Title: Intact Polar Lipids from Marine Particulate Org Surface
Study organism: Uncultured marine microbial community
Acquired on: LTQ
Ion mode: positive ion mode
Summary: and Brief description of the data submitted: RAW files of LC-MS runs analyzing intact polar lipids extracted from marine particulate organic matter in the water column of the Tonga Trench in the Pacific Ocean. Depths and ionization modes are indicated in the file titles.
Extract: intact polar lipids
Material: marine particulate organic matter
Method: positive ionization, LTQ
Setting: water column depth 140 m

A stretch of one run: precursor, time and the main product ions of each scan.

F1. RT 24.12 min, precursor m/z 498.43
#m/z;height
236.204;0.067
479.334;0.181
480.334;1.000
481.460;0.244

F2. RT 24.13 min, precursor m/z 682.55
#m/z;height
236.093;0.213
428.371;0.803
429.351;0.174
446.320;0.624
447.405;0.154
454.298;0.967
455.328;0.250
472.336;1.000
473.398;0.244
541.434;0.048

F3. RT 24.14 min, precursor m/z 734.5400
#m/z;height
236.169;0.533
456.378;0.981
457.363;0.497
474.382;1.000
475.409;0.541
478.286;0.603
480.390;0.658
481.390;0.560
498.319;0.691
499.378;0.676

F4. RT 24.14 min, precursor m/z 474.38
#m/z;height
236.159;0.102
455.409;0.167
456.388;1.000
457.365;0.330

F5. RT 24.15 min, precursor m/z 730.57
#m/z;height
236.080;0.365
428.331;1.000
446.383;0.859
452.376;0.278
476.362;0.241
478.341;0.311
494.329;0.230
496.394;0.398
502.394;0.612
520.345;0.477

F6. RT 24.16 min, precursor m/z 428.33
#m/z;height
144.000;1.000
145.082;0.098
162.182;0.096
200.019;0.201
218.098;0.032
285.332;0.057
341.213;0.318
342.387;0.024
384.408;0.336
385.353;0.031

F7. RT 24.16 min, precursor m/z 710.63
#m/z;height
428.376;0.809
429.392;0.490
446.388;0.565
454.401;0.598
455.372;0.534
472.402;0.654
473.370;0.462
474.375;0.496
482.397;0.859
500.423;1.000

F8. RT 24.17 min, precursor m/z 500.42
#m/z;height
236.064;0.101
481.329;0.442
482.379;1.000
483.343;0.247

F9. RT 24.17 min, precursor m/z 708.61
#m/z;height
236.128;0.451
428.320;0.894
429.387;0.359
446.337;0.802
447.338;0.292
454.380;1.000
455.409;0.309
472.371;0.907
480.417;0.704
498.363;0.708

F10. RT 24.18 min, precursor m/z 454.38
#m/z;height
144.079;1.000
145.051;0.090
162.075;0.140
200.066;0.247
218.131;0.053
366.177;0.071
367.173;0.219
368.263;0.064
409.858;0.154
411.474;0.120

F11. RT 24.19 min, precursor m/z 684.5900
#m/z;height
236.092;0.358
428.391;0.990
429.378;0.565
446.315;0.786
447.317;0.465
455.326;0.514
456.328;0.899
472.323;0.298
473.353;0.589
474.380;1.000

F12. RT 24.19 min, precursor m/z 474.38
#m/z;height
236.102;0.100
455.327;0.590
456.358;1.000
457.467;0.165

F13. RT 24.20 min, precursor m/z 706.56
#m/z;height
236.134;0.431
428.354;1.000
446.324;0.976
447.332;0.306
452.370;0.537
454.400;0.592
470.409;0.416
472.355;0.619
478.350;0.603
496.368;0.469

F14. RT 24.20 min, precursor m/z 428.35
#m/z;height
144.010;1.000
145.133;0.109
162.077;0.108
200.000;0.174
218.259;0.072
341.281;0.213
342.326;0.052
384.298;0.347
385.372;0.063

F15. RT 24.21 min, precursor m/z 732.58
#m/z;height
236.110;0.496
428.319;0.361
452.396;0.583
456.371;0.523
474.352;0.499
476.349;0.355
478.370;0.363
480.353;0.799
496.318;0.423
498.399;1.000

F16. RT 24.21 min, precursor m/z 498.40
#m/z;height
236.085;0.069
479.458;0.302
480.384;1.000
481.363;0.256

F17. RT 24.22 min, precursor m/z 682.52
#m/z;height
236.059;0.210
428.358;0.809
429.362;0.207
446.329;0.617
447.343;0.178
454.392;0.916
455.342;0.229
472.307;1.000
473.344;0.237
541.471;0.048

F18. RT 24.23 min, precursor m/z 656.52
#m/z;height
236.113;0.130
428.309;0.994
429.346;0.236
446.367;1.000
447.362;0.183

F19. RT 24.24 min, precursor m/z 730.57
#m/z;height
236.107;0.587
428.350;1.000
446.383;0.956
452.349;0.419
470.364;0.417
478.343;0.759
496.348;0.929
498.383;0.427
502.339;0.752
520.348;0.586

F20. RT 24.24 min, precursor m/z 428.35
#m/z;height
144.089;1.000
145.192;0.093
162.139;0.063
199.987;0.147
201.008;0.024
218.161;0.073
251.232;0.024
341.306;0.303
384.319;0.272
385.465;0.072

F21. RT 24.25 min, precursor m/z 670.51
#m/z;height
236.131;0.253
428.289;1.000
429.338;0.231
442.328;0.871
443.343;0.199
446.351;0.919
447.430;0.204
456.365;0.023
460.336;0.717
461.453;0.175

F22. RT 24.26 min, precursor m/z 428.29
#m/z;height
143.985;1.000
144.995;0.087
162.089;0.082
200.027;0.201
218.085;0.042
341.287;0.252
342.229;0.027
369.436;0.021
384.311;0.386

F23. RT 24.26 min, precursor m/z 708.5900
#m/z;height
236.164;0.458
428.353;1.000
429.365;0.410
446.370;0.969
447.348;0.394
454.395;0.922
472.346;0.962
473.356;0.384
480.385;0.785
498.367;0.731

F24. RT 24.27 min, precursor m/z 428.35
#m/z;height
144.101;1.000
145.067;0.050
162.027;0.064
200.152;0.201
201.252;0.021
218.162;0.037
341.306;0.227
342.345;0.080
384.384;0.252
385.420;0.104

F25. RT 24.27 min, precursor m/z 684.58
#m/z;height
236.111;0.416
428.324;1.000
429.345;0.780
446.329;0.832
447.354;0.601
455.343;0.762
456.355;0.839
472.378;0.407
473.369;0.822
474.407;0.957

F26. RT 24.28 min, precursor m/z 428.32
#m/z;height
143.992;1.000
145.065;0.175
162.139;0.085
200.106;0.230
201.159;0.034
218.078;0.034
341.098;0.399
342.235;0.122
384.257;0.336
385.367;0.226

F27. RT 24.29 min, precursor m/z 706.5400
#m/z;height
236.083;0.431
428.332;1.000
446.330;0.963
447.317;0.396
452.316;0.497
454.351;0.602
470.342;0.513
472.337;0.580
478.344;0.589
496.386;0.394

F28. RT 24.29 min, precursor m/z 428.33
#m/z;height
144.051;1.000
144.986;0.104
162.037;0.084
200.042;0.180
341.255;0.257
342.312;0.038
384.343;0.283
385.395;0.080

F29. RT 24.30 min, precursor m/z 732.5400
#m/z;height
236.133;0.529
452.379;0.456
456.384;0.451
474.418;0.496
478.357;0.429
480.322;0.836
496.339;0.485
497.346;0.358
498.393;1.000
577.497;0.415

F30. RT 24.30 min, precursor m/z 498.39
#m/z;height
236.171;0.100
479.337;0.409
480.391;1.000
481.393;0.328

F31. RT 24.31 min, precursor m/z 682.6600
#m/z;height
236.095;0.236
428.337;0.826
429.322;0.236
446.320;0.688
447.331;0.189
454.310;0.998
455.326;0.251
472.375;1.000
473.389;0.224
541.371;0.051

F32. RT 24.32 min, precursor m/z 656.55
#m/z;height
236.123;0.134
428.327;0.996
429.388;0.241
446.311;1.000
447.417;0.212

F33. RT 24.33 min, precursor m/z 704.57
#m/z;height
236.116;0.412
428.307;1.000
429.336;0.247
446.382;0.945
447.417;0.219
452.392;0.822
453.371;0.222
470.277;0.933
476.366;0.686
494.359;0.491

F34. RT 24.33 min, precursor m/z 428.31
#m/z;height
144.073;1.000
145.036;0.051
162.062;0.069
200.081;0.144
218.070;0.032
341.198;0.189
342.288;0.040
384.368;0.309
385.386;0.086

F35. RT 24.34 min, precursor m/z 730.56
#m/z;height
236.112;0.545
428.344;0.656
446.398;0.576
452.338;0.559
478.373;1.000
480.377;0.474
496.385;0.976
498.406;0.562
499.475;0.404
502.383;0.392

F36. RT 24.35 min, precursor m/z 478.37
#m/z;height
144.098;1.000
145.052;0.048
162.004;0.076
200.148;0.148
218.026;0.069
391.343;0.252
392.386;0.088
433.685;0.082
434.436;0.466
435.370;0.033

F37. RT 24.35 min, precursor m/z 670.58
#m/z;height
236.110;0.241
237.171;0.030
428.328;0.983
429.328;0.256
442.351;0.845
443.459;0.203
446.365;1.000
447.393;0.211
460.331;0.809
461.387;0.154

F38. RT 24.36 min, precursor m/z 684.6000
#m/z;height
428.301;1.000
429.360;0.892
446.361;0.880
447.342;0.671
454.404;0.425
455.407;0.911
456.381;0.830
472.411;0.569
473.313;0.973
474.339;0.950

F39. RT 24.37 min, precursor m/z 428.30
#m/z;height
144.065;1.000
144.988;0.140
162.034;0.068
200.096;0.185
201.016;0.048
341.101;0.499
342.250;0.120
358.674;0.032
384.347;0.338
385.434;0.114

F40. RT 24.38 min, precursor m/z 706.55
#m/z;height
236.136;0.439
428.347;1.000
429.360;0.471
446.340;0.961
447.379;0.493
452.393;0.498
454.369;0.434
470.286;0.464
472.390;0.465
478.381;0.601

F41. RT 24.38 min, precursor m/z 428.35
#m/z;height
144.069;1.000
145.118;0.073
162.151;0.070
200.101;0.164
200.930;0.027
218.118;0.050
341.333;0.236
342.343;0.093
384.438;0.312
385.422;0.199

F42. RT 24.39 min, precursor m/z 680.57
#m/z;height
236.094;0.287
428.340;1.000
429.351;0.246
446.361;0.996
447.373;0.186
452.328;0.887
453.309;0.226
470.306;0.838
471.358;0.199
662.256;0.109

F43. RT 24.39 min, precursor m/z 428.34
#m/z;height
144.000;1.000
145.058;0.067
162.159;0.065
200.110;0.238
201.246;0.030
218.185;0.047
341.288;0.298
342.291;0.063
384.328;0.331
385.448;0.065

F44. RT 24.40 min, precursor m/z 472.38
#m/z;height
236.115;0.084
453.462;0.131
454.361;1.000
455.348;0.221

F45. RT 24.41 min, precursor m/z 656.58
#m/z;height
236.158;0.127
428.263;1.000
429.408;0.227
446.356;0.964
447.363;0.216

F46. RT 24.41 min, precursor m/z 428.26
#m/z;height
144.006;1.000
145.106;0.071
162.099;0.085
200.126;0.165
218.108;0.032
341.198;0.251
342.200;0.039
384.284;0.356
385.362;0.078

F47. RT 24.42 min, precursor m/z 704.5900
#m/z;height
236.119;0.420
428.298;1.000
429.390;0.222
446.364;0.919
447.329;0.216
452.355;0.802
453.349;0.200
470.343;0.829
476.341;0.672
494.280;0.491

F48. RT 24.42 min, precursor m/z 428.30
#m/z;height
144.005;1.000
145.122;0.067
162.058;0.166
200.043;0.259
218.017;0.056
269.303;0.023
341.218;0.387
342.382;0.051
384.389;0.451
385.443;0.038

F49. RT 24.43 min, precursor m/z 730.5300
#m/z;height
236.185;0.556
428.308;0.558
446.383;0.474
452.324;0.533
470.335;0.493
478.342;0.838
480.379;0.650
496.372;1.000
498.441;0.665
499.416;0.464

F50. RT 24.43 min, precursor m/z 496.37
#m/z;height
236.119;0.099
477.348;0.295
478.348;1.000
479.398;0.342

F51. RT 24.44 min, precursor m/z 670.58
#m/z;height
236.122;0.249
237.133;0.035
428.319;1.000
429.355;0.219
442.365;0.824
443.352;0.217
446.386;0.914
447.472;0.223
460.331;0.740
461.428;0.173

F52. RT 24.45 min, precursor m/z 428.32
#m/z;height
143.961;1.000
145.067;0.056
162.037;0.069
200.146;0.216
218.115;0.037
341.352;0.277
342.369;0.053
369.303;0.053
384.314;0.306
385.449;0.072

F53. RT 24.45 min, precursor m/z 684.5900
#m/z;height
428.381;1.000
429.370;0.711
446.309;0.777
447.343;0.629
454.397;0.539
455.402;0.738
456.378;0.663
472.317;0.575
473.350;0.858
474.365;0.805

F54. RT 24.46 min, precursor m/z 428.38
#m/z;height
143.963;1.000
145.092;0.187
162.085;0.076
200.067;0.137
201.057;0.073
218.156;0.035
341.046;0.415
342.144;0.117
384.347;0.367
385.382;0.181

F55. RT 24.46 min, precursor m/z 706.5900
#m/z;height
428.366;0.989
429.395;0.575
446.328;1.000
447.313;0.580
452.336;0.498
454.376;0.482
470.436;0.480
472.365;0.489
478.364;0.530
496.400;0.476

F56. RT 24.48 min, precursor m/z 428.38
#m/z;height
144.020;1.000
145.136;0.111
162.022;0.092
200.100;0.228
218.139;0.045
341.194;0.233
342.236;0.052
384.349;0.437
385.401;0.075

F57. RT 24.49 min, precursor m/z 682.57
#m/z;height
236.071;0.266
428.323;0.938
429.347;0.381
446.367;0.742
447.367;0.341
454.374;1.000
455.379;0.246
471.513;0.213
472.384;1.000
473.333;0.251

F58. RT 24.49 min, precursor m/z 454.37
#m/z;height
144.050;1.000
145.059;0.111
162.178;0.073
200.137;0.262
218.089;0.041
366.190;0.053
367.262;0.286
409.349;0.056
410.331;0.440
411.311;0.080

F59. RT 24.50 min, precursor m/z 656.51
#m/z;height
236.107;0.122
428.357;1.000
429.342;0.211
446.355;0.932
447.377;0.203

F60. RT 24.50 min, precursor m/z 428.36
#m/z;height
143.984;1.000
145.098;0.050
162.093;0.094
200.081;0.181
218.181;0.046
341.249;0.251
342.279;0.051
383.321;0.022
384.399;0.363
385.435;0.067
